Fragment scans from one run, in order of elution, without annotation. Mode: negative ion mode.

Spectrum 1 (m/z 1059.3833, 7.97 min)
967.3371	100
1055.9875	100
897.2326	50
1019.7657	50
49.9836	43
421.0782	43
545.0836	43
557.2078	43
580.2100	43
589.3992	43
597.1075	43
619.3151	43
632.2129	43
687.0402	43
694.2455	43
949.1492	43
967.5120	43
968.3339	43
982.1315	43
984.5244	43
986.5538	43
990.3004	43
994.8517	43
995.7606	43
999.3558	43
1005.9951	43
1006.3606	43
1007.4174	43

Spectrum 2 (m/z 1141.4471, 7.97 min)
1059.3285	100
1060.3120	25
1081.2166	25
57.0761	21
392.1057	21
451.1788	21
630.1017	21
630.6697	21
663.9614	21
897.3042	21
909.6722	21
921.3483	21
922.7480	21
936.5062	21
949.7468	21
956.1498	21
976.3882	21
984.1584	21
1021.6469	21
1034.3666	21
1047.0968	21
1055.9692	21
1058.6196	21
1060.2114	21
1061.4609	21
1066.8750	21
1081.4060	21
1081.9884	21

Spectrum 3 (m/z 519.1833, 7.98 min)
128.0349	100
456.2704	100
483.3280	100
501.1490	100
257.0792	50
373.0393	50
386.1345	50
484.1099	50
83.0135	43
100.0399	43
125.0425	43
150.0312	43
162.0360	43
166.0171	43
199.0735	43
226.0326	43
249.0849	43
269.0193	43
280.1216	43
281.1197	43
337.1138	43
343.1239	43
345.1521	43
346.1371	43
357.2159	43
376.1291	43
390.1295	43
403.1461	43

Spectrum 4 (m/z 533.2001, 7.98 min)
80.9156	100
470.3172	40
515.1601	40
533.2028	40
128.0381	20
239.0674	20
275.0759	20
404.1371	20
497.2994	20
61.9891	17
72.0508	17
72.9963	17
83.0110	17
88.0070	17
96.9688	17
99.0067	17
124.0075	17
141.0202	17
142.0517	17
176.0768	17
185.0916	17
191.0271	17
203.9951	17
216.0752	17
225.0407	17
242.0075	17
254.0733	17
338.0640	17

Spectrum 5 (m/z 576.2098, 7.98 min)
124.0059	100
429.1300	50
470.2654	50
558.1534	50
118.0480	43
119.0334	43
122.9783	43
166.0189	43
212.0658	43
294.0788	43
330.0504	43
331.1210	43
351.1778	43
356.1807	43
357.2238	43
365.0914	43
372.9986	43
374.1285	43
389.0782	43
392.1362	43
440.2489	43
441.1634	43
468.1254	43
473.2811	43
475.2030	43
488.1379	43
489.6822	43
497.3307	43

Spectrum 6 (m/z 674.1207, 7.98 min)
113.0243	100
475.0559	100
528.0816	100
549.0671	100
61.9902	50
87.0053	50
303.9959	50
351.0409	50
527.0842	50
600.0641	50
611.3911	50
630.2037	50
652.1118	50
83.0122	43
85.0307	43
100.0512	43
124.0043	43
150.9828	43
166.0479	43
193.0348	43
206.0879	43
207.0533	43
225.0871	43
553.1580	43
554.0838	43
576.1042	43
578.9106	43
581.1817	43

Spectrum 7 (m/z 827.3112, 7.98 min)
341.0991	100
485.1463	100
503.1644	100
545.1752	100
605.1766	100
383.1111	50
587.1664	50
647.2261	50
665.1891	50
707.2318	50
749.2156	50
767.2245	50
783.3927	50
809.1838	50
101.0333	43
124.0075	43
142.0199	43
154.9875	43
179.0580	43
257.0026	43
261.9988	43
304.0106	43
673.6719	43
674.0659	43
687.7437	43
691.5190	43
700.2901	43
705.7078	43

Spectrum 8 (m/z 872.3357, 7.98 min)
863.2988	100
546.0944	50
820.7739	50
821.7808	50
827.2526	50
96.9632	43
383.1331	43
419.7497	43
425.1597	43
436.0806	43
477.1104	43
485.1649	43
503.1486	43
707.1981	43
707.3214	43
727.1512	43
727.3976	43
728.0079	43
746.9594	43
748.8964	43
749.2195	43
782.2917	43
784.2819	43
794.1952	43
807.4938	43
811.7363	43
813.2104	43
820.2748	43

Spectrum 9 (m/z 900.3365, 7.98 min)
870.2827	100
872.2323	100
882.2383	100
891.7767	100
157.0060	86
168.0440	86
172.0719	86
198.0379	86
206.0858	86
216.0546	86
280.1028	86
299.0034	86
352.7887	86
431.1673	86
558.2497	86
610.1686	86
622.2946	86
642.1343	86
666.2189	86
673.2853	86
748.2274	86
763.2399	86
778.5975	86
778.9151	86
838.4092	86
839.8788	86
840.2984	86
841.0400	86

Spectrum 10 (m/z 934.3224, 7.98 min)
900.2698	100
166.0153	50
860.2048	50
272.0890	43
476.6715	43
484.2058	43
497.1459	43
561.6582	43
577.2686	43
581.2291	43
585.3562	43
600.1123	43
611.1548	43
651.1253	43
687.6773	43
696.1164	43
738.5413	43
748.3043	43
757.2842	43
757.4893	43
768.7277	43
839.7404	43
840.5266	43
847.2011	43
854.2922	43
864.0422	43
871.8298	43
886.2207	43

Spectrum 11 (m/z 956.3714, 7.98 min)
934.2579	100
61.9869	50
730.2582	50
817.7331	50
834.3492	50
896.2727	50
179.0580	43
242.0840	43
243.9352	43
361.9993	43
364.1201	43
422.1832	43
427.9925	43
437.1818	43
485.1401	43
490.0959	43
576.2088	43
590.1259	43
599.7096	43
615.0764	43
876.7745	43
890.7908	43
892.8640	43
893.3973	43
895.0489	43
897.2996	43
900.6704	43
907.7485	43

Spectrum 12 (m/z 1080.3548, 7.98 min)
956.3015	100
1000.2796	100
1020.2679	100
1040.3044	100
77.8891	86
311.1455	86
315.1243	86
364.1308	86
545.0178	86
567.0900	86
568.0876	86
635.0851	86
643.0927	86
722.0935	86
744.1238	86
747.1016	86
749.2118	86
757.0986	86
761.6373	86
772.5392	86
975.2420	86
991.8041	86
994.2663	86
1000.7108	86
1000.8308	86
1001.0398	86
1017.5048	86
1018.1100	86

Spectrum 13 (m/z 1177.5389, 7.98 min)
1080.2551	100
1080.4630	50
1172.9218	50
166.8946	43
393.0160	43
653.8211	43
660.2329	43
814.3649	43
907.3506	43
916.4277	43
923.0336	43
989.4245	43
1012.1326	43
1032.2566	43
1032.6404	43
1035.3607	43
1039.8739	43
1040.7396	43
1058.1071	43
1068.0637	43
1074.3834	43
1076.6740	43
1079.4517	43
1089.4523	43
1108.0851	43
1116.3712	43
1117.3104	43
1117.5829	43

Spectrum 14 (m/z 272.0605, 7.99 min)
83.0584	100
42.0008	86
65.0001	86
73.0264	86
79.9590	86
81.0333	86
83.9780	86
85.0282	86
86.0263	86
88.0427	86
96.0081	86
100.0752	86
139.0298	86
143.0838	86
155.0839	86
167.1181	86
180.9757	86
182.0321	86
210.1365	86

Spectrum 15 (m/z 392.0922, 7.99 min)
356.2156	100
61.9903	67
96.9689	67
127.0510	33
329.1731	33
374.1425	33
59.0183	29
62.9845	29
63.9945	29
71.0157	29
85.0321	29
98.0944	29
101.0263	29
112.0777	29
125.0976	29
141.0671	29
143.9896	29
152.0382	29
155.0489	29
163.0071	29
166.0824	29
170.0027	29
180.0920	29
182.0454	29
188.0709	29
192.0405	29
199.0083	29
204.0274	29

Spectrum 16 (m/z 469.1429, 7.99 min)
111.0150	100
99.0459	50
125.0221	50
187.0221	50
210.9971	50
309.2030	50
342.2346	50
371.2180	50
83.0507	43
122.0219	43
128.0334	43
139.0480	43
145.0624	43
157.0537	43
159.0040	43
167.0691	43
192.9940	43
250.0931	43
251.0875	43
258.0628	43
270.1710	43
274.1540	43
295.1163	43
304.9084	43
311.1607	43
316.0708	43
335.0428	43
337.1012	43

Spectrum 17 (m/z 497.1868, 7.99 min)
113.0244	100
61.9892	67
127.0431	67
145.0963	67
193.0370	67
303.1148	67
72.9927	33
101.0249	33
166.0154	33
175.0194	33
177.0405	33
215.0995	33
277.0421	33
311.1706	33
425.2122	33
454.2828	33
469.2577	33
80.0495	29
87.0093	29
95.9503	29
126.0030	29
130.0929	29
131.0355	29
135.0439	29
147.0307	29
286.0946	29
309.1560	29
316.9559	29

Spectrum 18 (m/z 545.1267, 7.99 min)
369.0659	100
175.0231	93
351.0491	36
113.0244	22
131.0355	22
193.0350	22
61.9892	14
114.9991	14
157.0255	14
497.3344	14
73.0264	7
103.0378	7
194.0360	7
217.0039	7
307.0642	7
309.0498	7
370.0735	7
485.0849	7
498.0868	7
59.9515	6
85.0295	6
87.0093	6
90.0237	6
353.8748	6
364.0721	6
366.9092	6
367.0869	6
367.3616	6

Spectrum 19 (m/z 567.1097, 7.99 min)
433.0636	100
545.1003	100
175.0305	50
193.0428	50
215.0067	50
305.0655	50
307.0519	50
351.0386	50
369.0793	50
391.0576	50
523.0723	50
547.3896	50
71.0168	43
256.2937	43
392.0698	43
392.8242	43
398.1229	43
402.9688	43
411.0801	43
421.1909	43
438.1348	43
439.1325	43
440.1373	43
449.3154	43
465.9120	43
466.1789	43
469.0689	43
483.3099	43

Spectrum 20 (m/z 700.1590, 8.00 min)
351.0518	100
641.0671	100
114.9991	50
175.0212	50
509.0515	50
526.0818	50
607.0629	50
625.0923	50
78.9594	43
87.0080	43
113.0200	43
124.0060	43
130.0512	43
131.0371	43
137.0107	43
141.0120	43
157.0150	43
161.0377	43
544.5656	43
551.0650	43
558.0875	43
559.9416	43
560.0746	43
567.0638	43
569.1740	43
572.5989	43
581.0840	43
598.1556	43

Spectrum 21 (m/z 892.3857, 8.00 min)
892.3988	100
797.2603	50
848.2412	50
874.2390	50
126.0093	43
266.0201	43
290.1090	43
333.0523	43
445.0687	43
467.0471	43
484.0176	43
579.0905	43
624.2669	43
628.2126	43
692.1739	43
692.6251	43
697.9796	43
700.1904	43
720.0791	43
731.2010	43
735.2194	43
735.6767	43
748.5011	43
761.7932	43
772.1182	43
791.2482	43
801.6668	43
804.3150	43

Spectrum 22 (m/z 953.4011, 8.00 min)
364.1204	100
544.1787	67
773.2784	67
833.2909	67
892.3358	67
351.0413	33
510.1778	33
729.2719	33
873.1714	33
893.3268	33
913.7292	33
923.2224	33
85.0282	29
88.9827	29
202.0710	29
251.0318	29
259.0051	29
307.0741	29
309.0893	29
348.1169	29
352.0557	29
850.0430	29
857.0843	29
863.8489	29
867.7897	29
875.4194	29
877.6328	29
893.1504	29

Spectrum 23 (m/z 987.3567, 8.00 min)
827.2493	100
503.1491	75
665.2007	75
605.2049	50
707.1988	50
855.2339	50
323.1025	25
485.1220	25
513.1213	25
693.2206	25
735.2194	25
749.2549	25
761.2153	25
767.2330	25
777.2264	25
795.2458	25
953.3366	25
969.2530	25
858.1913	21
867.2723	21
885.1509	21
899.9587	21
909.2786	21
922.3942	21
927.1207	21
927.8098	21
930.8300	21
932.9277	21

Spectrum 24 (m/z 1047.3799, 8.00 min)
827.2857	100
987.3181	57
665.2188	43
485.1592	29
855.2750	29
605.2119	14
693.2095	14
707.2100	14
735.2270	14
749.2510	14
767.2408	14
777.2147	14
959.2903	14
1007.2931	14
1035.2396	14
115.0428	12
185.0115	12
319.1112	12
351.0887	12
443.1201	12
473.7158	12
503.1617	12
518.3136	12
899.2842	12
905.5575	12
941.2734	12
957.1066	12
969.3317	12

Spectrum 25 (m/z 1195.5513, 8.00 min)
665.2152	100
827.2453	100
989.3901	100
1047.2701	100
72.0330	86
420.0986	86
438.8145	86
485.1406	86
648.2532	86
669.6627	86
707.2549	86
749.2395	86
759.5955	86
766.0074	86
767.2759	86
773.2784	86
854.2766	86
855.0531	86
855.2545	86
960.0130	86
987.3224	86
1006.2542	86
1015.2030	86
1033.2466	86
1080.4225	86
1109.8833	86
1123.3558	86
1126.6884	86

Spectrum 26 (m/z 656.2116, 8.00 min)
304.0697	100
175.0287	67
351.0439	33
507.0750	33
629.4496	33
62.9867	29
119.0320	29
146.0475	29
157.0273	29
162.9784	29
173.0986	29
207.0009	29
216.1002	29
224.0554	29
242.0843	29
369.0524	29
374.1262	29
430.0771	29
457.0606	29
462.0948	29
464.1119	29
480.0345	29
481.1774	29
498.3064	29
506.1292	29
517.0826	29
524.1303	29
527.1331	29

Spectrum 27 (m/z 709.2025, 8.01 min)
257.1538	100
691.1501	100
339.1556	50
469.0994	50
601.1013	50
649.1767	50
656.0875	50
673.1474	50
131.0789	43
141.0103	43
143.0317	43
191.0214	43
260.0737	43
269.0818	43
319.0760	43
325.1797	43
335.0480	43
370.1276	43
384.9925	43
392.1393	43
405.0534	43
446.1426	43
469.9703	43
509.1086	43
528.0983	43
535.1652	43
606.0799	43
611.1346	43

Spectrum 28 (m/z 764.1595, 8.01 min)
728.1035	100
311.1706	50
312.1555	50
709.1809	50
746.0656	50
116.0352	43
165.0066	43
176.0378	43
203.0690	43
247.0731	43
257.1606	43
278.0653	43
339.2048	43
341.1176	43
412.1037	43
426.1255	43
460.6700	43
494.1273	43
495.1618	43
518.1793	43
527.0880	43
573.2077	43
575.6462	43
584.1368	43
588.0323	43
590.0309	43
631.2525	43
636.1025	43

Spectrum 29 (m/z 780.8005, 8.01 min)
452.1258	100
764.1727	100
252.0660	86
315.0673	86
321.0572	86
325.1873	86
371.0555	86
439.1590	86
442.9781	86
447.0721	86
451.1790	86
477.2183	86
516.1243	86
540.1932	86
561.1094	86
587.1840	86
598.6644	86
620.1935	86
630.2078	86
636.2053	86
660.9379	86
661.0391	86
664.0776	86
671.2310	86
673.2057	86
685.2332	86
692.2294	86
696.2468	86

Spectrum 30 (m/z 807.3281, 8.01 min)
767.1474	100
780.5601	100
657.1606	50
705.7346	50
706.2312	50
763.2717	50
83.0200	43
243.0495	43
273.0893	43
275.1041	43
320.1010	43
333.0882	43
339.1944	43
355.2004	43
357.0356	43
369.0362	43
647.1767	43
664.1971	43
669.1645	43
682.1063	43
687.1990	43
687.9397	43
698.7669	43
703.2393	43
711.3269	43
712.4742	43
717.0918	43
719.6342	43

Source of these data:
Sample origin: Haliotis discus hannai
MS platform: ABI Sciex 5600 TripleTOF
Material: hepatopancreas
Acclimation: 30 °C for 62 days
Method: negative ion mode, HILIC
Treatment: 31 °C acute heat for 3 hours
Run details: chromatography: HILIC; Acquity UPLC BEH Amide (100 x 2.1mm, 1.7µm); heat exposure: group H exposure to 31°C for 3hours
Dataset: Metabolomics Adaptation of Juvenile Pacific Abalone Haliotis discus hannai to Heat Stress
